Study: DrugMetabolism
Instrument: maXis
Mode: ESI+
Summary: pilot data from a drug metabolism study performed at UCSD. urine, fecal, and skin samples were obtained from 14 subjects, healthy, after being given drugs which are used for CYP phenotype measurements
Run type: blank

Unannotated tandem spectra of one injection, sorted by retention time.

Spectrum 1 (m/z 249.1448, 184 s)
strong (>30%): 249.144
medium (5-30%): 130.056 138.044 145.038 149.095 149.128 151.070 178.993 191.097 204.086 206.069 206.087 208.109 230.154 232.133 237.107 238.087
weak (<5%): 106.019 147.077 189.120 228.049 235.067 247.136

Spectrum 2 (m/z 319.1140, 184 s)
strong (>30%): 319.116
medium (5-30%): 115.070 130.117 144.001 149.055 151.063 168.086 171.121 179.059 202.986 244.883 258.103 260.128 273.078 280.152 309.109 317.114
weak (<5%): 85.086 101.020 103.047 123.080 129.042 136.053 136.941 153.047 159.065 173.126 181.087 229.087 234.105 245.089 254.069 263.095 282.182 292.085 313.079

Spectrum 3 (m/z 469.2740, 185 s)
strong (>30%): 89.053 467.163 467.260 469.268
medium (5-30%): 90.056 102.062 124.076 125.102 133.076 144.075 149.056 153.087 155.098 168.097 177.111 188.105 195.060 210.112 219.112 243.016 251.176 261.107 283.023 293.217 295.163 307.157 351.162 361.180 367.229 371.154 382.188 407.139 411.231 421.154 453.218 466.312

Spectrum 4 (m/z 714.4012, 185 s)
strong (>30%): 714.405
medium (5-30%): 87.040 91.049 133.083 145.081 155.099 167.019 188.098 198.093 200.106 219.122 221.132 233.063 237.083 310.188 324.202 363.142 367.206 371.115 371.157 383.155 389.188 391.167 393.228 399.089 401.180 423.668 424.048 456.379 640.308 659.958 660.066 667.399 711.411 712.265 712.416

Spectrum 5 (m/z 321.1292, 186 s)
strong (>30%): 319.113 321.130
medium (5-30%): 185.035 259.097 263.121
weak (<5%): 124.067 134.995 145.042 147.080 151.005 151.098 163.070 165.141 193.057 200.110 203.149 225.151 229.074 229.107 234.117 241.073 245.121 250.180 256.120 261.108 262.121 262.173 265.177 275.127 287.143 290.145 301.163 303.139 304.108 305.206 319.198

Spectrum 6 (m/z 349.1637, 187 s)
strong (>30%): 349.163
medium (5-30%): 293.211 329.213 347.146 347.185
weak (<5%): 91.048 130.997 135.076 162.077 164.108 165.056 171.092 179.107 185.054 186.094 189.123 192.144 193.124 207.165 217.130 221.112 245.155 251.095 257.112 271.069 276.194 286.682 287.230 290.214 294.170 305.183 306.173 308.122 314.129 333.163 345.704

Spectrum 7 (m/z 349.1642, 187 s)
strong (>30%): 349.164
medium (5-30%): 156.093 178.085 205.120 209.071 210.104 211.065 240.083 271.072 290.206 292.092 324.086 331.186 343.193 347.097 347.182
weak (<5%): 109.062 123.043 125.091 143.092 154.932 155.108 177.117 238.073 244.099 261.101 285.039 287.091 287.206 291.296 313.182 314.133 321.074 333.228 346.696 347.242

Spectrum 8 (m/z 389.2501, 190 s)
strong (>30%): 389.249
medium (5-30%): 172.121 249.146
weak (<5%): 115.076 121.092 143.103 145.064 159.101 160.131 160.989 166.090 179.968 181.083 187.145 197.116 209.008 217.117 218.113 219.094 221.083 227.148 232.093 235.081 237.170 248.173 256.114 273.090 275.140 279.079 297.188 307.187 329.137 335.191 345.154 362.222 387.222

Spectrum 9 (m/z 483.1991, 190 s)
strong (>30%): 481.185 481.276 483.197
medium (5-30%): 137.090 144.061 170.032 181.115 185.092 200.026 208.056 211.089 212.147 215.053 219.025 235.096 238.093 249.046 259.058 271.050 273.153 277.141 278.139 301.173 320.278 341.167 346.684 352.186 366.159 376.226 381.292 404.112 409.207 415.121 475.744 480.276 481.234

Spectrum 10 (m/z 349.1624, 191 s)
strong (>30%): 349.163
medium (5-30%): 105.029
weak (<5%): 123.112 134.017 135.072 137.056 147.076 151.093 152.111 153.089 161.091 166.093 175.107 176.103 184.141 189.057 193.082 199.139 219.095 233.080 234.124 243.127 244.074 249.081 261.108 275.037 280.081 285.998 288.869 289.139 290.079 321.097 338.694 340.166 345.243 347.167

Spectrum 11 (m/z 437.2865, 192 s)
strong (>30%): 435.237 437.287
medium (5-30%): 123.039 255.171 435.196
weak (<5%): 126.059 181.073 193.069 198.014 209.112 210.113 211.093 211.143 215.087 225.100 251.120 277.140 277.178 283.015 285.041 293.112 306.091 308.160 310.151 322.989 323.151 341.166 348.175 361.178 361.213 377.196 386.201 388.100 418.200 420.284 435.146

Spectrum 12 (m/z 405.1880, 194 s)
strong (>30%): 405.187
medium (5-30%): 99.041 105.028 123.076 135.078 149.059 170.112 173.081 179.055 181.118 187.089 199.097 204.053 205.162 221.096 223.132 227.122 233.073 251.130 253.118 266.118 269.056 280.138 283.031 315.160 315.187 331.119 331.143 338.749 353.163 361.125 372.235 379.165 387.204 403.181 403.255

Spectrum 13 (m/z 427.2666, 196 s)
strong (>30%): 425.213 425.250 427.266
medium (5-30%): 135.074 155.103 157.111 163.069 191.066 193.081 199.044 211.057 219.985 221.048 239.128 252.078 256.037 256.178 257.189 261.111 285.191 296.182 311.664 318.662 330.705 343.225 365.141 366.245 372.227 392.237 394.214 398.230 409.220 411.258 424.284 425.145 425.176

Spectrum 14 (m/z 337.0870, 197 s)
strong (>30%): 335.183
weak (<5%): 119.084 159.110 173.130 209.160 216.133 233.112 234.077 237.116 277.196 285.056 312.258 317.168 321.128 322.218 323.089

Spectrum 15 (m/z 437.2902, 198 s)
strong (>30%): 435.234 435.266 437.285
medium (5-30%): 265.192 435.151
weak (<5%): 91.048 123.116 163.078 189.121 193.059 211.128 229.117 233.074 235.130 248.179 252.172 263.087 263.115 267.195 294.176 305.162 323.180 334.086 343.154 348.101 357.202 377.230 380.205 396.702 399.163 418.145 418.252 419.275 421.005 430.806 434.268

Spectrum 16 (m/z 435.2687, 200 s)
strong (>30%): 435.270
medium (5-30%): 149.054 163.073 261.102 419.280 433.217 433.259
weak (<5%): 141.045 143.103 155.034 171.096 175.110 211.099 219.118 233.077 238.105 245.129 247.142 249.104 264.144 267.080 295.172 306.115 320.138 328.162 331.184 366.664 375.222 377.209 381.245 387.146 402.225 405.219 412.277 417.155 433.118

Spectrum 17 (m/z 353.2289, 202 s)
strong (>30%): 353.230
medium (5-30%): 351.217
weak (<5%): 99.042 105.028 123.114 125.096 127.037 141.085 161.054 181.101 183.098 189.112 189.138 203.062 204.068 208.127 223.091 235.171 244.082 247.129 259.168 259.201 269.195 291.117 293.192 295.088 304.988 307.210 315.187 317.207 323.115 328.072 335.207 335.236 349.115 351.136

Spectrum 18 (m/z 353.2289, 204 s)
strong (>30%): 353.230
medium (5-30%): 351.213
weak (<5%): 111.061 125.087 149.091 150.139 153.080 155.084 155.105 161.090 165.110 166.040 171.101 180.099 185.038 185.112 188.098 191.159 195.069 202.160 205.087 213.950 221.115 232.171 233.151 247.071 251.158 258.098 265.096 277.216 291.125 300.901 313.098 337.237 351.148 351.245

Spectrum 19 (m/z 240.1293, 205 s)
strong (>30%): 163.072
medium (5-30%): 105.028 117.086 164.076
weak (<5%): 99.074 106.031 123.039

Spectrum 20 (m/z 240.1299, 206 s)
strong (>30%): 163.072
medium (5-30%): 105.028 117.087 164.075
weak (<5%): 99.074 106.032 123.039 165.080

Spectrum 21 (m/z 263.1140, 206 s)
strong (>30%): 261.107
medium (5-30%): 263.116
weak (<5%): 193.081

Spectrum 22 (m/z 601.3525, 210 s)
strong (>30%): 283.168
medium (5-30%): 107.044 189.124 284.171
weak (<5%): 108.047 133.060 147.076 190.126 261.107 285.179 365.134 598.827

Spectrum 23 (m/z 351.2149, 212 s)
strong (>30%): 351.213
medium (5-30%): 251.125 349.194
weak (<5%): 84.081 147.072 147.108 157.090 161.118 209.080 213.173 219.137 223.100 233.077 235.135 237.107 243.076 261.207 266.079 267.057 279.152 287.126 288.178 312.138 313.089 313.184 315.075 318.209 319.104 324.251 329.028 331.194 331.246 332.164 335.186 340.148 349.273

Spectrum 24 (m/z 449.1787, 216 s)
strong (>30%): 449.179
medium (5-30%): 133.060 276.192 351.214 447.234 447.271
weak (<5%): 127.107 133.997 177.091 179.060 189.104 189.122 191.100 223.129 241.145 245.100 249.108 277.206 281.141 286.161 310.168 317.172 325.214 333.159 335.185 346.133 349.150 360.224 375.247 393.148 401.236 425.068 429.243 437.701 439.537 446.250

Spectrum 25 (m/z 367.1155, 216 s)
strong (>30%): 365.135 367.113
medium (5-30%): 365.187
weak (<5%): 111.088 139.071 143.085 153.085 163.992 171.053 180.993 188.050 199.044 203.100 215.089 227.047 238.175 243.108 245.047 249.145 251.124 266.136 267.081 281.212 289.165 293.160 308.181 311.125 317.090 324.064 331.154 337.138 347.170 349.210 351.189 351.232 365.229

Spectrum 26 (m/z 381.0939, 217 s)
strong (>30%): 233.079 381.094
medium (5-30%): 379.207 379.249
weak (<5%): 101.053 119.079 121.098 125.093 141.087 148.118 149.050 149.125 163.068 177.157 181.114 183.105 183.130 203.094 205.114 206.028 207.158 223.046 234.069 241.158 275.229 280.987 305.168 319.098 330.215 341.041 343.248 347.197 363.210 363.249 364.121 365.144

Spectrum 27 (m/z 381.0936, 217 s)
strong (>30%): 381.092
medium (5-30%): 173.103 233.075 265.134 363.248 379.174 379.207
weak (<5%): 83.078 109.103 113.055 133.098 141.125 143.087 183.133 209.122 211.151 215.962 231.062 237.149 245.045 247.100 254.924 261.175 265.289 267.058 275.196 279.158 281.211 291.195 304.179 319.170 334.120 344.658 358.121 361.166 379.061

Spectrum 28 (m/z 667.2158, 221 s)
strong (>30%): 337.104 353.100
medium (5-30%): 338.106 354.103
weak (<5%): 331.187 337.214 339.107 353.253 355.105 365.181 665.377 665.445

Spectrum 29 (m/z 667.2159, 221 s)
strong (>30%): 337.105 353.100
medium (5-30%): 338.111 354.102 665.443
weak (<5%): 133.085 248.084 309.209 335.184 337.201 339.104 349.200 350.200 351.207 353.228 354.297 355.105 366.145 438.101 483.289 496.656 507.295 512.835 549.233 579.358 609.254 654.254 664.228 664.310 665.338

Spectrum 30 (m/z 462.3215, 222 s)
strong (>30%): 290.210 462.320
medium (5-30%): 291.218
weak (<5%): 89.055 117.093 133.103 137.059 154.090 164.103 203.028 204.125 207.132 223.119 249.101 254.147 267.068 272.130 272.200 288.204 304.131 336.683 339.104 343.207 349.217 367.139 370.277 409.236 409.370 411.293 415.260 442.268 444.284 459.239 459.278 460.233 460.303

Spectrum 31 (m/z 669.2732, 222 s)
strong (>30%): 353.098 669.274
medium (5-30%): 227.138 337.102 353.193 353.230 354.107 429.213 549.227 550.233 551.235 609.248 610.254 611.266 667.334 667.378
weak (<5%): 95.082 117.064 169.096 170.038 286.188 287.166 309.161 327.156 331.249 338.103 340.092 355.252 386.170 420.280 463.242 489.207 665.372 665.438 666.372 666.442

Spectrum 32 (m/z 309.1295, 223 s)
strong (>30%): 309.131
medium (5-30%): 82.058 99.077 125.095 127.106 131.066 143.103 153.088 178.116 179.177 181.083 186.135 189.127 196.869 198.130 203.101 204.123 205.123 209.098 248.158 249.183 255.072 263.059 264.209 271.175 273.184 274.181 275.169 288.730 289.177 290.141 290.183 291.166 291.189 297.083 307.186

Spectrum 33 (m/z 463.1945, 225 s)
strong (>30%): 463.193
medium (5-30%): 461.214 461.251 461.288
weak (<5%): 149.059 151.069 165.093 166.084 192.075 205.078 228.086 228.841 233.076 249.146 272.150 279.211 284.112 290.209 292.127 311.197 317.062 327.184 333.133 334.197 339.233 355.180 365.068 365.235 400.224 427.265 430.035 434.198 441.109 443.273 444.287 460.406

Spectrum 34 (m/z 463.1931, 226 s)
strong (>30%): 463.194
medium (5-30%): 347.108 461.271
weak (<5%): 85.057 99.080 149.039 161.126 183.105 196.085 209.130 227.126 229.029 233.075 237.152 249.047 250.046 251.125 271.086 277.198 290.699 295.159 307.130 320.177 329.277 359.734 401.191 407.041 430.337 441.254 443.260 445.251 454.166 460.272 460.323 461.165 461.217

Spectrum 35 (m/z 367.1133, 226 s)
strong (>30%): 365.135
medium (5-30%): 367.112
weak (<5%): 81.059 85.056 111.113 112.072 123.079 141.085 177.105 189.125 196.026 208.036 208.936 209.093 241.063 241.187 243.051 249.143 255.120 257.043 261.104 268.056 278.249 285.126 291.154 292.159 313.154 320.208 346.188 347.181 348.235 349.149 351.160 365.083 365.199 365.221

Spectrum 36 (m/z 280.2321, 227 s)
strong (>30%): 79.050 83.080 95.082 97.093 105.027 107.081 109.103 123.109 125.132 133.098 135.114 137.127 165.127 167.106 179.145 195.121 201.158 209.154 223.170 237.069 261.216 263.202 273.158 280.233
medium (5-30%): 81.066 93.062 127.067 137.107 138.131 150.131 161.129 191.147 208.099 215.072 219.209 265.150

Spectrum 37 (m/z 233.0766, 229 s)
strong (>30%): 233.076
medium (5-30%): 159.060 189.085 201.080
weak (<5%): 91.040 110.081 121.095 125.089 135.107 148.081 149.124 152.076 177.129 177.934 192.092 197.015 214.119 215.099 229.078

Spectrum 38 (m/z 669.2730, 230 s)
strong (>30%): 609.257 669.274
medium (5-30%): 183.112 195.109 253.153 313.179 337.105 337.209 338.105 351.210 352.219 353.202 353.228 355.246 359.216 371.210 373.217 381.144 549.226 550.226 610.252 666.443 667.259 667.327 667.451
weak (<5%): 169.098 296.257 313.244 325.173 343.222 429.184 459.299 510.830 555.074 666.391 667.376

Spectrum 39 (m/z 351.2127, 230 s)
strong (>30%): 351.213
medium (5-30%): 349.192
weak (<5%): 76.998 97.095 111.075 135.056 137.129 139.088 144.097 161.059 164.043 170.971 181.043 184.993 189.125 191.090 193.122 210.054 219.064 221.125 226.085 274.105 276.160 276.217 279.229 287.241 288.211 289.013 293.174 293.211 316.239 317.180 321.116 331.184 335.217 348.146

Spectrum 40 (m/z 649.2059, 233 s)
strong (>30%): 337.103
medium (5-30%): 335.088 335.218 336.090 338.108
weak (<5%): 199.105 282.164 287.176 307.155 333.192 337.233 339.275 351.219 408.176 419.183 425.278 433.213 439.233 629.404 647.413
